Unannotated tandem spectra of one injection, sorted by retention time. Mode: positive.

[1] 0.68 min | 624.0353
strong (>30%): 622.0292
medium (5-30%): 477.9891 540.0043
weak (<5%): 393.9700 413.9767 415.9705 455.9859 475.9912 558.0164 624.0328

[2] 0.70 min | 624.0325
strong (>30%): 622.0292
medium (5-30%): 477.9891 540.0045 558.0151
weak (<5%): 331.9537 393.9695 413.9779 455.9892 475.9931 541.0074 624.0326

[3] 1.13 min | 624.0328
strong (>30%): 622.0296
medium (5-30%): 477.9892 540.0076 558.0162
weak (<5%): 331.9517 351.9616 393.9698 413.9770 455.9863 475.9949 541.0059 624.0321

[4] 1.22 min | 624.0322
strong (>30%): 622.0295
medium (5-30%): 477.9889 540.0046 558.0139
weak (<5%): 331.9513 393.9695 413.9740 415.9712 455.9857 475.9940 541.0060 624.0325

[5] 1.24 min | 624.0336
strong (>30%): 622.0295
medium (5-30%): 477.9885 540.0077 558.0170
weak (<5%): 289.9390 331.9541 351.9552 393.9701 413.9753 415.9738 455.9882 475.9908 624.0310

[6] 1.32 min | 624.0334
strong (>30%): 622.0300
medium (5-30%): 393.9699 477.9879 540.0048 558.0173
weak (<5%): 331.9513 413.9749 415.9731 455.9851 475.9963 624.0338

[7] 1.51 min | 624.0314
strong (>30%): 622.0291
medium (5-30%): 477.9899 540.0055
weak (<5%): 393.9701 413.9785 415.9739 455.9871 475.9901 541.0081 558.0189 624.0310

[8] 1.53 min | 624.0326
strong (>30%): 622.0289
medium (5-30%): 477.9872 540.0063 558.0156
weak (<5%): 331.9543 393.9706 413.9765 415.9731 455.9868 475.9919 624.0308

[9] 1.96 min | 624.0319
strong (>30%): 622.0294
medium (5-30%): 477.9867 540.0051 558.0167
weak (<5%): 331.9532 351.9572 393.9713 413.9742 415.9722 455.9894 475.9916 541.0027 624.0291

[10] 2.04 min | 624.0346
strong (>30%): 622.0290
medium (5-30%): 477.9892 540.0061 558.0184
weak (<5%): 331.9532 393.9720 413.9782 415.9720 455.9893 475.9905 624.0362

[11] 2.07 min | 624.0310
strong (>30%): 622.0300
medium (5-30%): 477.9896 540.0057
weak (<5%): 331.9540 393.9684 413.9765 415.9729 455.9863 475.9954 541.0067 558.0191 624.0350

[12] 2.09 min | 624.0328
strong (>30%): 622.0289
medium (5-30%): 477.9909 540.0057 558.0173
weak (<5%): 393.9708 413.9777 415.9703 455.9870 475.9953 541.0080

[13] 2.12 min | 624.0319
strong (>30%): 622.0293
medium (5-30%): 477.9888 540.0060
weak (<5%): 331.9523 393.9709 413.9775 415.9735 455.9863 475.9916 558.0174 624.0353

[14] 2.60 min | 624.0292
strong (>30%): 622.0286
medium (5-30%): 477.9879 540.0059
weak (<5%): 289.9451 393.9701 413.9773 415.9711 455.9860 475.9924 558.0214 624.0285

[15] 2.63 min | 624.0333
strong (>30%): 622.0293
medium (5-30%): 475.9922 477.9886 540.0045
weak (<5%): 331.9534 393.9704 413.9745 415.9714 455.9839 541.0092 558.0149

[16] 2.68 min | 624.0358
strong (>30%): 622.0286
medium (5-30%): 477.9885 540.0056 558.0165
weak (<5%): 289.9423 331.9538 351.9600 393.9695 413.9763 415.9713 455.9899 475.9937 541.0078 624.0331

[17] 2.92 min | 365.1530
strong (>30%): 305.1558 363.1638
medium (5-30%): 129.1034 143.8110 153.0389 157.0958 168.9332 175.0933 299.1223 306.1588 319.2663 321.1265 363.2200 365.1553

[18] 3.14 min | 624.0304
strong (>30%): 622.0283
medium (5-30%): 477.9882 540.0060 558.0172
weak (<5%): 351.9599 393.9709 455.9850 475.9923 541.0032 624.0292

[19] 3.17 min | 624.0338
strong (>30%): 622.0294
medium (5-30%): 477.9883 540.0040 558.0135
weak (<5%): 289.9417 331.9551 393.9711 413.9745 415.9722 455.9849 475.9930 478.9895 541.0106 624.0258

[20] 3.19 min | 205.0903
strong (>30%): 100.9903 139.0518 145.0175 161.0647 163.0271 183.0769 189.0435
medium (5-30%): 117.0368 119.0007 124.9909 126.0419 143.0009 181.0353 190.0468

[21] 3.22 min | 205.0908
strong (>30%): 100.9913 126.0438 139.0515 145.0170 161.0636 163.0271 183.0775 189.0423
medium (5-30%): 104.0296 117.0369 143.0020 152.0583 161.0103 181.0362

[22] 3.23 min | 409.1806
strong (>30%): 409.1839
medium (5-30%): 129.1018 135.0732 136.0793 138.0418 177.0874 184.9848 191.1040 269.1383 271.0851 295.1124 341.2357 349.1832 407.1879

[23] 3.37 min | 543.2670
strong (>30%): 110.0703 279.1335
medium (5-30%): 171.1511 195.0865 280.1360 324.1300 336.2008 393.2236 439.1544 440.1547 482.1931 510.1957 522.2627 541.2814

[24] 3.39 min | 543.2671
strong (>30%): 110.0708 279.1334
medium (5-30%): 187.0720 195.0862 233.1270 237.1350 280.1363 318.1889 336.2036 439.1554 440.1642 492.1791 510.1934 541.2803

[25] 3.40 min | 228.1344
strong (>30%): 154.0643 181.0759 199.0864
medium (5-30%): 145.0162 179.0573 182.0787 200.0897
weak (<5%): 127.0392 138.9190 139.0714 155.0660 174.9873 180.0723 209.0659

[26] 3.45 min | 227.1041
strong (>30%): 100.9902 139.0512 145.0169 161.0640 163.0272 183.0773 189.0431 205.0909 207.0533
medium (5-30%): 174.0722 181.0386 190.0468 225.0639 227.1050

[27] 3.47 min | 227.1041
strong (>30%): 100.9905 139.0505 145.0164 161.0639 163.0265 183.0775 189.0426 205.0908 207.0534
medium (5-30%): 126.0430 143.0030 181.0376 199.0846 227.1020

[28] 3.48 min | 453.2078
strong (>30%): 451.2141 453.2111
weak (<5%): 130.1044 283.7482 310.0705 325.0674 339.2166 392.9425 393.2114 393.2666 394.2081 448.9804 450.5444 451.2835

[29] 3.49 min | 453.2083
strong (>30%): 393.2086 451.2148 453.2113
medium (5-30%): 394.2134
weak (<5%): 120.0792

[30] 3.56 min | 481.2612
strong (>30%): 481.2584
medium (5-30%): 107.0698 120.0743 139.0690 150.0706 224.1419 231.1083 281.1458 282.1299 321.2440 346.0048 349.0917 354.1010 445.1474

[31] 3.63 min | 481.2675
strong (>30%): 481.2680
weak (<5%): 227.1039 249.1168 249.6184

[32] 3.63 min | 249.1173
strong (>30%): 100.9906 139.0514 145.0169 161.0646 163.0277 183.0774 189.0428 205.0908 207.0531 227.1036 233.0696 249.1166
medium (5-30%): 126.0433 181.0377

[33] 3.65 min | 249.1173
strong (>30%): 100.9909 139.0509 145.0168 161.0632 163.0272 189.0424 205.0925 207.0535 227.1025 233.0690
medium (5-30%): 126.0441 143.0004 183.0770 249.1167

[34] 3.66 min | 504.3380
strong (>30%): 133.0861 177.1114 459.2799
medium (5-30%): 111.1350 173.1280 175.0519 193.0657 195.0582 219.1157 221.1401 263.1084 287.0223 483.2363 504.3314

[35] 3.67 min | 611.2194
strong (>30%): 497.2271 498.2283
medium (5-30%): 233.0688 251.0814 277.0976 303.1108 304.1162 321.1246 347.1357 365.1517 391.1627 409.1793 453.2004 611.2117

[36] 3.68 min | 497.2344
strong (>30%): 495.2412 497.2370
medium (5-30%): 437.2331
weak (<5%): 79.9755 117.0733 167.0653 196.1323 212.1413 236.0571 267.1268 358.9885 438.2368 439.2409 495.3074

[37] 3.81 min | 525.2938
strong (>30%): 525.2950
weak (<5%): 271.1302 271.6311

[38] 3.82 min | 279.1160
strong (>30%): 116.9627 138.0322 147.0366 160.0441 160.9887 178.9997 205.0151 249.0416
medium (5-30%): 158.9737 176.9828 182.0586 202.9979 203.0187 231.0319

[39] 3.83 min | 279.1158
strong (>30%): 116.9625 138.0324 147.0374 160.0447 160.9893 178.9994 205.0150 249.0409
medium (5-30%): 139.0368 158.9710 176.9867 203.0000 206.0180 231.0312

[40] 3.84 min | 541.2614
strong (>30%): 541.2606
weak (<5%): 161.0115 170.1522 197.0241 212.0921 316.0812 338.0945 341.2405 347.0050 354.9431 383.2119 401.0377 448.8372 539.2613

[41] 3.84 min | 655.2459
strong (>30%): 541.2523
medium (5-30%): 207.0520 233.0703 277.0950 321.1219 322.1229 347.1418 365.1540 453.1997 497.2274 542.2590 543.2527 557.2218 655.2480

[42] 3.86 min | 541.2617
strong (>30%): 539.2659 541.2617
medium (5-30%): 481.2615
weak (<5%): 215.1352 271.1321 482.2693

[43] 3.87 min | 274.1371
strong (>30%): 120.0425 130.0622 139.0502 142.9807 149.0092 161.0637 163.0263 163.0648 164.0305 164.9980 168.9937 175.0549 185.0740 189.0433

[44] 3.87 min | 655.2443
strong (>30%): 541.2510
medium (5-30%): 136.0731 233.0692 235.1066 240.1333 251.0795 277.0954 321.1201 478.3995 497.2249 519.1754 537.3395 542.2530 563.2343

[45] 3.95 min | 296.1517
strong (>30%): 145.0174 146.0187 149.0100 175.0548 189.0432 190.0439 193.0659 207.0525 233.0686 234.0743 237.0611 252.0813 277.0999 294.1462

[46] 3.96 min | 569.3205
strong (>30%): 569.3215
weak (<5%): 293.1427 293.6442

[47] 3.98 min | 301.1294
strong (>30%): 116.9627 138.0317 147.0372 160.0441 160.9887 178.9989 205.0146 249.0414
medium (5-30%): 134.9716 158.9755 176.9830 182.0584 231.0310 293.0670

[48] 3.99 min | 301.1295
strong (>30%): 138.0319 147.0377 160.0448 160.9885 178.9997 205.0152 249.0416 293.0690
medium (5-30%): 116.9630 132.9586 137.0348 180.0016 182.0590 231.0330

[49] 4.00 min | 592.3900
strong (>30%): 133.0856 177.1106 221.1361 547.3286 592.3936
medium (5-30%): 115.0710 117.0755 178.1171 193.0573 195.0665 277.1540 279.1324 353.2189 415.2491

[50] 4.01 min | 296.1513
strong (>30%): 118.9930 145.0149 163.0282 167.0164 168.9953 185.0741 189.0424 195.0608 207.0541 233.0688 234.0713 237.0596 251.0797 294.1449

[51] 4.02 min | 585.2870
strong (>30%): 583.2928 585.2884
medium (5-30%): 525.2859
weak (<5%): 526.2921

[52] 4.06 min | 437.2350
strong (>30%): 437.2357
medium (5-30%): 93.0486 120.0792 159.0740 173.1314 228.1366 248.9640 268.1380 275.1444 348.1377 355.1902 370.1036 376.0971 435.2263

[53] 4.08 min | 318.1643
strong (>30%): 139.0520 145.0180 159.0872 163.0283 189.0448 196.0849 207.0517 233.0699 234.0741 251.0804 277.0930 315.6574 316.1608
medium (5-30%): 100.9908

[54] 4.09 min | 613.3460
strong (>30%): 613.3467
weak (<5%): 315.1560

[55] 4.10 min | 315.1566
strong (>30%): 145.0165 161.0638 163.0275 189.0428 207.0531 233.0688 251.0797 277.0957 293.1422 315.1562
medium (5-30%): 174.0723 183.0777 196.0849 218.0992

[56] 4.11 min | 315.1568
strong (>30%): 145.0161 161.0649 163.0268 189.0428 207.0534 233.0689 251.0799 277.0955 293.1419 315.1565
medium (5-30%): 100.9912 174.0720 183.0779 196.0845

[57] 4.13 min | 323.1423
strong (>30%): 138.0320 147.0371 160.0463 178.9982 205.0158 249.0414
medium (5-30%): 116.9653 137.0323 146.0445 160.9897 204.0056 206.0197 231.0293 293.0685

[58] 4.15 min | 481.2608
strong (>30%): 479.2467 481.2632
medium (5-30%): 120.0823 136.0785 199.1055 229.1586 287.1469 479.3089
weak (<5%): 298.1264 323.2209 331.1709 390.6646 416.6805 419.8959

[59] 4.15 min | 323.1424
strong (>30%): 137.0349 138.0315 146.0399 147.0369 160.0446 160.9891 178.9990 205.0171 249.0424
medium (5-30%): 116.9645 159.0506 182.0541 204.0676 293.0657

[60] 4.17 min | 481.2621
strong (>30%): 479.2463 481.2612
medium (5-30%): 340.0338
weak (<5%): 131.0494 141.1159 162.1258 177.1034 193.1357 217.1094 233.1466 341.2297 374.8918 376.9074 429.9058

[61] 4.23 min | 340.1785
strong (>30%): 133.0845 189.0440 207.0523 233.0698 315.6561 337.6705 338.1714 340.1794
medium (5-30%): 145.0180 163.0291 208.0521 218.0997 234.0743 251.0815

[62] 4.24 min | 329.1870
strong (>30%): 133.0867 177.1124 221.1344
medium (5-30%): 165.0606 167.0961 193.0627 199.0944 219.0836 220.0244 261.1197 265.1756 303.1379 305.1522 327.2310

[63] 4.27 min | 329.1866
strong (>30%): 133.0850 134.0906 136.0742 157.1349 173.0736 177.1127 199.0971 234.0275 251.8454
medium (5-30%): 191.0711 212.1211 217.1009 228.1054 261.1258

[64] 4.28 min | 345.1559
strong (>30%): 138.0320 147.0369 160.0450 181.0603 182.0609 205.0140 231.0288 248.0364
medium (5-30%): 137.0417 160.9885 178.9937 203.0193 205.0494 222.0154

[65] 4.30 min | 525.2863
strong (>30%): 523.2728 525.2874
medium (5-30%): 187.1066 279.0997
weak (<5%): 136.0745 171.1149 207.1089 229.1556 300.1812 314.1394 326.1398 368.6633 417.1994 441.1752

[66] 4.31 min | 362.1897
strong (>30%): 359.6840 362.1898
medium (5-30%): 133.0849 144.0749 145.0167 168.9953 174.0689 177.1120 189.0430 207.0543 233.0687 234.0716 251.0782 360.1849

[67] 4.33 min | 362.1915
strong (>30%): 359.6821 362.1924
medium (5-30%): 133.0866 144.0764 145.0167 189.0416 207.0537 233.0660 234.0716 251.0795 277.0960 337.6721 359.1898 360.1859

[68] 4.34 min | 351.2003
strong (>30%): 133.0843 177.1125
medium (5-30%): 102.0694 131.0698 133.1062 134.0905 144.0728 173.0760 196.1019 217.0932 259.1126 261.1276 331.1681 347.1628

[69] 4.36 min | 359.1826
strong (>30%): 233.0688 277.0953 359.1813
medium (5-30%): 133.0856 145.0178 177.1089 183.0771 189.0423 196.0835 207.0543 240.1118 251.0801 321.1201 337.1695

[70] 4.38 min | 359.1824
strong (>30%): 207.0552 233.0688 251.0786 277.0949 359.1830
medium (5-30%): 145.0184 163.0251 174.0719 177.1111 189.0440 218.0977 321.1229 337.1705 347.1325

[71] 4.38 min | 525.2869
strong (>30%): 525.2863
medium (5-30%): 129.1017 159.0906 187.1456 199.1772 227.0576 227.1805 245.0683 523.2767
weak (<5%): 151.9023 187.1021 201.1203 251.0962 372.0454

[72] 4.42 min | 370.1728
strong (>30%): 133.0855 144.0771 177.1109
medium (5-30%): 102.0663 111.0834 117.0839 124.0757 125.0773 131.0663 140.0683 146.0910 221.1389 243.1224 309.1538

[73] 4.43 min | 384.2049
strong (>30%): 384.2038
medium (5-30%): 133.0860 177.1116 207.0550 233.0694 234.0734 381.7005 382.1956
weak (<5%): 144.0766 189.0417 251.0802 277.0928 359.1861 359.6824

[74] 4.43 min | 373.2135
strong (>30%): 133.0859 177.1125
medium (5-30%): 89.0618 131.0287 144.0774 166.0883 175.0951 199.0943 221.1382 243.1227 261.1309 287.1460 331.1732 349.1780

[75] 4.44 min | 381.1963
strong (>30%): 233.0682 277.0956 381.1942
medium (5-30%): 133.0847 145.0171 174.0711 177.1104 189.0440 196.0856 207.0528 218.0967 240.1085 251.0800 359.1842

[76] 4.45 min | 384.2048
strong (>30%): 384.2026
medium (5-30%): 133.0863 161.0637 177.1117 207.0517 277.0968 381.6922 382.1986
weak (<5%): 120.0776 166.0831 183.0799 234.0810 251.0809 331.2129

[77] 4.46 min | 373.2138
strong (>30%): 133.0865 144.0786 177.1102
medium (5-30%): 136.0730 155.0903 194.1635 199.1867 205.1444 217.0644 217.1092 226.1657 231.0798 243.1101 287.1398

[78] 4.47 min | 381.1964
strong (>30%): 233.0697 240.1126 251.0798 277.0982 381.1948
medium (5-30%): 133.0853 144.0761 163.0248 189.0455 196.0829 207.0533 218.0982 321.1228 359.1852

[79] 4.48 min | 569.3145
strong (>30%): 567.2984 569.3152
medium (5-30%): 197.1273 339.1628
weak (<5%): 126.0641 211.1039 225.1608 260.0335 318.1200 327.1349 425.0517 425.1787 507.2878 524.1284

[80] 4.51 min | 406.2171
strong (>30%): 406.2173
medium (5-30%): 133.0846 177.1101 251.0749 381.6973 403.7066 404.2122
weak (<5%): 131.0693 144.0793 147.0446 169.0028 360.1863 391.1978 404.6904

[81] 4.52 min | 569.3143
strong (>30%): 567.2979 569.3116
medium (5-30%): 152.0788 169.1011 196.1238 211.1118 215.1359 250.1628 270.1859 342.2214 375.1801 383.0735 445.2101 487.6740

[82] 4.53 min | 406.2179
strong (>30%): 406.2182
medium (5-30%): 133.0853 403.7083 404.2132
weak (<5%): 120.0848 144.0777 166.0877 174.0698 189.0415 221.1337 233.0673 263.1038 277.0984 403.2076

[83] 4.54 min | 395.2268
strong (>30%): 133.0852 144.0773 177.1120 190.0869 272.1259 351.1700
medium (5-30%): 118.0649 125.0618 134.0898 164.0681 166.0875 178.1152 352.1716 375.1989

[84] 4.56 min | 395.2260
strong (>30%): 177.1098 190.0841 272.1258 351.1713
medium (5-30%): 115.0517 130.0654 133.0861 146.0953 164.0707 219.0788 251.0792 271.1048 305.1810 393.2079

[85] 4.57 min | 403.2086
strong (>30%): 133.0864 177.1139 189.0419 233.0686 240.1101 251.0807 277.0919 403.2103
medium (5-30%): 144.0742 196.0885 207.0502 218.0981 381.1915 381.7051

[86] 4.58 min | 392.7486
strong (>30%): 115.0787 120.0811 133.0850 144.0812 146.0919 147.0807 149.0222 155.0953 177.1106 221.1367 247.0888 328.8376 329.1743 351.1646

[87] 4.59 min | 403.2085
strong (>30%): 218.0965 403.2087
medium (5-30%): 120.0812 133.0871 163.0250 177.1135 179.1193 196.0824 207.0519 221.1394 233.0682 251.0818 321.1207 381.1934

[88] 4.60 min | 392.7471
strong (>30%): 120.0790 133.0845 136.0760 177.1123 221.1368 327.1628
medium (5-30%): 120.0986 161.0341 173.1104 178.1126 233.0634 233.1663 329.1746 345.2433

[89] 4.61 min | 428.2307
strong (>30%): 428.2297
medium (5-30%): 133.0842 177.1104 233.0657 425.2270 425.7197
weak (<5%): 144.0747 196.0859 218.0967 251.0806 277.0939 303.1424 375.1996 426.2243

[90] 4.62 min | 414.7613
strong (>30%): 102.0680 133.0852 177.1120
medium (5-30%): 120.0807 144.0772 146.0948 155.1009 159.0913 188.0959 199.0914 207.0563 331.1656 391.2008 399.1479

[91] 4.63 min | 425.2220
strong (>30%): 133.0857 425.2221
medium (5-30%): 144.0755 177.1115 189.0387 196.0821 207.0504 221.1395 233.0680 234.0737 249.1113 251.0779 277.0960 403.2072

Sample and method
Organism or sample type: Homo sapiens
Acquired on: maXis
Study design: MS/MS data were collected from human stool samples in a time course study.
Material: stool
Method: maXis instrument, MS/MS
Title: Human Stool Study from Human Stool
Accession: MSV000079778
